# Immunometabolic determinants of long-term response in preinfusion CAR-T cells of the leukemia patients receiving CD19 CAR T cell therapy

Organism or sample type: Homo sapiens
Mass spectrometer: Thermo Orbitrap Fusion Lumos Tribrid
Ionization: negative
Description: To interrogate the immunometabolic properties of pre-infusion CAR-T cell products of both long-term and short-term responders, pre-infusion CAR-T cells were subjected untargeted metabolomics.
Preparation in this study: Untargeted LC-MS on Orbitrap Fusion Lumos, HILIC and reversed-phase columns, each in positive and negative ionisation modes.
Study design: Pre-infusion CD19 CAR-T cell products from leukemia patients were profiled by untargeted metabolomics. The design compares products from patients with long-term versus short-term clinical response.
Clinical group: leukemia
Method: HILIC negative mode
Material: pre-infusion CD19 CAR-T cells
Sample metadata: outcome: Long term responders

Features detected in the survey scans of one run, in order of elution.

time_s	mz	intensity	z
62	352.2132	9.0e4	-
62	227.1286	8.8e4	-
62	773.5337	8.8e4	1
62	273.1343	8.6e4	-
62	215.1289	8.5e4	-
62	183.1026	8.3e4	-
62	201.1506	7.9e4	-
62	211.0976	7.7e4	-
62	259.1186	7.4e4	-
62	243.1961	6.9e4	-
62	362.2372	6.9e4	-
62	201.0774	6.6e4	-
62	97.0659	6.6e4	-
62	433.3326	6.2e4	-
62	256.1916	6.1e4	-
62	315.2541	6.1e4	-
62	178.8807	5.8e4	-
62	329.1610	5.8e4	-
62	772.5255	5.6e4	-
62	255.1237	5.4e4	-
62	390.2684	5.2e4	-
62	213.1134	5.2e4	-
62	287.1501	5.2e4	-
62	127.0765	5.1e4	-
62	283.1550	4.9e4	-
62	331.1763	4.9e4	-
62	255.0876	4.7e4	-
62	125.0357	4.5e4	-
62	315.1448	4.1e4	-
62	410.2369	4.1e4	-
62	287.1135	3.9e4	-
62	169.0508	3.3e4	-
62	357.1918	3.2e4	-
62	195.1031	3.2e4	-
62	125.0608	3.1e4	-
62	87.0088	3.3e5	-
62	790.5609	3.0e5	1
62	100.0040	2.7e5	-
62	202.0579	2.7e5	-
62	747.5189	2.4e5	-
62	748.5265	2.4e5	1
62	722.5139	2.0e5	-
62	201.9587	2.0e5	-
62	265.0747	1.6e5	-
62	202.4714	1.2e5	-
62	155.8742	9.9e4	-
62	157.8720	8.0e4	-
62	743.5426	5.9e4	-
62	145.0870	5.4e4	-
62	229.1078	4.5e4	-
62	716.5238	4.3e4	-
62	156.0302	4.2e4	-
62	762.5088	4.1e4	-
62	279.3760	3.5e4	-
62	153.0557	3.3e4	-
63	341.9659	3.0e5	1
63	131.0714	6.8e4	-
63	708.4463	5.1e4	-
63	447.1343	5.1e4	-
63	123.0088	4.5e4	-
63	139.0400	4.0e4	-
63	227.0923	3.9e4	-
63	120.0383	3.7e4	-
63	157.0256	2.9e4	-
63	131.9443	1.4e5	-
63	141.0557	5.0e4	-
64	761.5819	3.1e5	1
64	759.5668	7.3e4	1
64	171.0776	6.0e4	-
64	242.9596	3.5e4	-
64	176.8745	3.1e4	-
64	194.9890	3.0e4	-
64	154.0986	1.2e5	-
64	348.9742	7.9e4	-
64	733.5507	7.3e4	-
64	474.9643	6.5e4	-
64	228.9805	6.3e4	-
64	687.5445	5.6e4	-
64	143.0462	4.2e4	-
64	142.0202	3.9e4	-
64	155.8658	3.7e4	-
64	127.0036	3.1e4	-
65	93.0094	3.2e5	-
65	432.9536	5.4e4	-
65	217.0117	3.8e4	-
65	111.0200	3.0e5	-
65	94.9719	1.0e5	-
65	268.9631	9.1e4	-
66	153.8686	5.5e4	-
66	142.9441	1.4e5	-
66	125.0244	3.8e4	-
66	297.9589	3.0e4	-
67	263.9496	2.1e5	1
67	136.8917	1.5e5	-
67	244.9758	9.0e4	-
67	312.8228	8.5e4	-
67	199.0362	3.9e4	-
67	509.2887	3.4e4	-
67	259.9994	3.0e4	-
67	174.9340	1.0e5	-
67	100.9364	7.8e4	-
67	492.3460	3.3e4	-
67	163.0402	3.0e4	-
68	116.9343	1.9e5	-
68	230.8696	3.2e4	-
69	239.0325	1.7e5	-
69	289.0869	1.0e5	-
69	425.1238	5.7e4	-
69	82.0410	3.8e4	-
69	243.0063	3.5e4	-
70	212.9107	6.4e4	-
70	108.9963	5.8e4	-
70	202.0370	4.7e4	-
70	221.1308	3.9e4	-
70	508.3404	3.3e4	-
70	86.0247	3.1e4	-
70	242.1033	7.5e4	-
70	200.8595	6.7e4	-
70	464.3145	6.7e4	-
70	144.0666	5.8e4	-
70	288.9754	4.4e4	-
70	126.0560	4.0e4	-
70	156.9908	3.8e4	-
70	163.0253	3.2e4	-
70	215.1030	3.2e4	-
71	131.9443	3.0e5	-
71	202.0559	1.6e5	-
71	169.0174	1.6e5	-
71	128.9497	1.3e5	-
71	582.3781	1.1e5	1
71	197.0935	9.9e4	-
71	76.9700	9.8e4	-
71	113.9263	9.4e4	-
71	297.1343	7.8e4	-
71	136.9912	7.7e4	-
71	137.0357	7.7e4	-
71	323.9610	5.7e4	-
71	156.9985	4.8e4	-
71	117.9191	4.8e4	-
71	172.0620	4.4e4	-
71	174.9546	4.2e4	-
71	187.0611	4.1e4	-
71	137.0275	4.0e4	-
71	554.3466	3.9e4	-
71	224.0929	3.5e4	-
71	93.0346	3.0e4	-
71	310.1408	2.9e4	-
71	98.9392	1.8e5	-
71	287.9790	1.3e5	-
71	102.9320	1.1e5	-
71	291.9696	8.6e4	-
71	248.0799	8.3e4	-
71	133.9236	7.9e4	-
71	113.9942	7.8e4	-
71	156.0014	6.9e4	-
71	120.0166	6.6e4	-
71	398.1236	4.3e4	-
71	121.0138	4.3e4	-
71	432.2587	3.9e4	-
71	268.1302	3.9e4	-
71	275.0358	3.6e4	-
71	197.9940	3.5e4	-
71	314.9281	3.3e4	-
71	89.0213	3.2e4	-
71	150.0561	2.9e4	-
72	197.0610	5.3e4	-
72	258.9577	5.2e4	-
72	208.9345	3.3e4	-
72	154.9474	1.4e5	-
72	201.6868	7.2e4	-
72	257.9605	6.9e4	-
72	246.9401	6.5e4	-
72	88.0150	5.5e4	-
72	186.9736	5.4e4	-
72	173.9575	5.2e4	-
72	87.0200	4.9e4	-
72	293.8910	3.8e4	-
72	198.9910	3.3e4	-
73	202.0897	3.0e5	-
73	221.0307	1.0e5	-
73	234.9215	7.7e4	-
73	100.9368	5.9e4	-
73	120.0203	4.3e4	-
73	72.9931	3.0e5	-
73	139.9381	2.2e5	-
73	233.9242	1.3e5	-
74	84.9512	2.2e5	-
74	116.9341	2.0e5	-
74	292.8914	1.3e5	-
74	292.9458	9.7e4	-
74	310.9020	8.1e4	-
74	280.9974	6.0e4	-
74	257.9388	5.7e4	-
74	202.0517	5.5e4	-
74	316.9821	5.5e4	-
74	334.9383	4.2e4	-
74	270.9769	4.1e4	-
74	156.0052	3.6e4	-
75	99.0200	2.6e5	-
75	139.9381	2.3e5	-
75	116.0099	8.7e4	-
76	109.9421	2.2e5	-
76	202.0459	9.6e4	-
76	249.9768	3.8e4	-
77	124.9914	7.0e4	-
77	96.9601	3.7e4	-
77	115.0401	2.9e5	-
77	129.0558	2.5e5	-
77	80.9743	3.1e4	-
78	116.9339	1.9e5	-
78	199.0076	1.6e5	-
78	158.9450	5.0e4	-
78	118.9269	1.4e5	-
78	202.0370	4.5e4	-
80	158.9118	1.6e5	-
81	114.9342	2.4e5	-
81	113.9889	2.0e5	-
81	202.0612	1.5e5	-
81	202.4724	4.0e4	-
82	207.0118	7.1e4	-
82	118.0047	6.3e4	-
82	213.0555	2.4e5	1
82	302.0548	4.2e4	-
83	287.9754	5.7e4	-
83	112.9718	3.6e4	-
83	125.9289	5.6e4	-
84	153.9816	8.2e4	-
84	79.9573	3.1e4	-
85	116.9340	1.8e5	-
85	118.9328	4.6e4	-
85	112.9883	1.5e5	-
85	160.9115	1.4e5	-
85	83.0502	3.6e4	-
85	272.8832	3.6e4	-
86	115.0036	2.2e5	-
86	287.9792	7.1e4	-
86	112.9826	6.6e4	-
86	88.0148	3.5e4	-
86	131.0350	4.9e4	-
87	356.1716	7.0e4	-
87	172.0156	3.8e4	-
87	83.0251	2.8e5	-
87	236.1054	2.0e5	1
87	113.9943	1.2e5	-
87	220.1468	4.6e4	-
88	160.0405	3.1e4	-
88	202.0897	3.1e5	-
88	93.0094	2.6e5	-
88	112.9893	1.5e5	-
88	202.1024	7.9e4	-
88	201.6860	6.8e4	-
88	88.0149	4.0e4	-
89	115.0400	2.8e5	-
89	231.9435	3.3e4	-
90	93.0094	2.8e5	-
90	243.8994	3.6e4	-
91	124.9840	1.7e5	-
91	202.0360	4.0e4	-
91	241.8988	3.2e4	-
92	116.9341	2.4e5	-
92	201.9069	8.4e4	-
92	129.0557	2.7e5	-
92	111.0201	1.9e5	-
92	143.9914	1.2e5	-
92	162.9138	7.9e4	-
92	162.9399	4.8e4	-
92	201.3521	4.7e4	-
92	202.0470	3.7e4	-
92	89.8136	3.6e4	-
93	116.0099	8.9e4	-
93	214.8796	3.8e4	-
93	243.9168	3.1e4	-
93	113.9943	1.3e5	-
93	158.9452	5.2e4	-
94	93.0094	2.6e5	-
94	297.1342	6.8e4	-
94	216.8537	5.4e4	-
94	88.0148	4.4e4	-
95	202.0580	1.5e5	-
95	123.9020	2.5e5	-
95	132.9002	2.9e4	-
96	372.9718	4.4e4	-
96	202.0455	6.0e4	-
96	109.9996	3.0e4	-
97	87.0087	3.2e5	1
97	202.0612	1.9e5	-
97	178.2923	4.3e4	-
97	134.8653	3.3e4	-
98	194.9060	3.2e5	-
98	93.0094	2.6e5	-
98	159.9426	7.5e4	-
98	272.8833	6.1e4	-
98	195.9062	5.0e4	-
98	236.9530	4.0e4	-
98	112.9991	2.7e5	-
99	115.0400	3.1e5	-
99	132.0762	1.5e5	-
100	202.4723	6.5e4	-
100	121.9441	3.0e4	-
100	87.0087	3.3e5	-
100	202.0896	3.2e5	-
101	139.9380	1.6e5	-
101	158.9459	4.8e4	-
101	134.8947	3.3e5	-
101	94.9806	2.4e5	-
101	118.9269	1.3e5	-
102	116.9342	3.3e5	-
102	93.0094	2.9e5	-
102	123.9021	3.0e5	-
102	116.9318	7.4e4	-
102	158.9459	6.0e4	-
102	160.9432	5.2e4	-
102	114.9898	4.6e4	-
103	159.0662	2.0e5	-
103	201.6841	9.9e4	-
103	132.8678	5.0e4	-
103	285.8880	4.9e4	-
103	119.9470	7.2e4	-
103	173.1183	4.3e4	-
104	93.0094	3.3e5	-
104	112.9991	2.7e5	-
104	100.0040	1.9e5	-
104	112.9916	7.9e4	-
104	202.0562	1.4e5	-
104	88.0150	5.4e4	-
104	85.0066	4.2e4	-
105	166.0145	1.3e5	-
105	94.0047	3.7e4	-
105	202.4759	9.5e4	-
105	235.8701	3.9e4	-
106	116.9342	3.3e5	-
106	123.9021	2.7e5	-
106	202.0994	1.4e5	-
106	125.9000	1.3e5	-
107	202.1154	4.3e4	-
107	93.0094	3.0e5	-
108	115.0400	3.3e5	-
108	101.0244	2.2e5	-
108	265.1478	4.9e4	-
108	202.0612	2.1e5	-
109	116.0099	7.8e4	-
109	136.0404	3.6e4	-
109	202.8093	4.7e4	-
109	201.3521	4.6e4	-
109	88.0148	4.4e4	-
109	160.8683	3.0e4	-
110	238.9126	5.6e4	-
110	112.9811	5.3e4	-
110	84.0284	4.1e4	-
111	94.9806	2.4e5	-
111	156.9446	2.2e5	-
111	133.9918	1.4e5	-
111	214.1445	5.6e4	-
113	158.9459	5.6e4	-
113	88.0149	5.2e4	-
114	112.9885	1.7e5	-
114	135.9495	7.9e4	-
114	131.0350	5.8e4	-
115	109.9421	2.7e5	-
115	121.0295	2.6e5	-
115	141.9377	7.7e4	-
115	139.9381	3.0e5	-
115	112.9893	1.5e5	-
115	111.9375	1.1e5	-
115	135.9480	6.6e4	-
117	184.9380	1.8e5	-
117	202.0445	1.1e5	-
117	136.9421	5.9e4	-
117	202.1088	5.8e4	-
117	195.0498	5.1e4	-
117	182.0092	3.1e4	-
117	171.9579	3.1e4	-
117	112.9902	1.1e5	-
117	186.9335	7.3e4	-
118	265.9468	6.4e4	-
118	193.8804	3.3e4	-
118	138.9408	8.8e4	-
118	88.0149	4.9e4	-
119	202.0612	2.6e5	-
119	164.0213	1.7e5	-
119	202.4726	7.1e4	-
119	146.9084	4.4e4	-
119	159.1026	4.3e4	-
119	115.0400	3.2e5	-
119	89.0244	3.0e5	-
119	109.9421	2.8e5	-
119	112.9991	2.7e5	-
119	202.0994	1.3e5	-
119	158.9461	5.6e4	-
119	130.9573	3.9e4	-
119	85.0066	3.6e4	-
119	80.9743	3.6e4	-
119	272.8832	3.0e4	-
119	312.1721	2.9e4	-
119	129.9895	2.9e4	-
120	94.9806	2.5e5	-
120	263.9496	1.7e5	-
120	162.9560	8.2e4	-
120	127.8974	4.8e4	-
120	258.9207	3.1e4	-
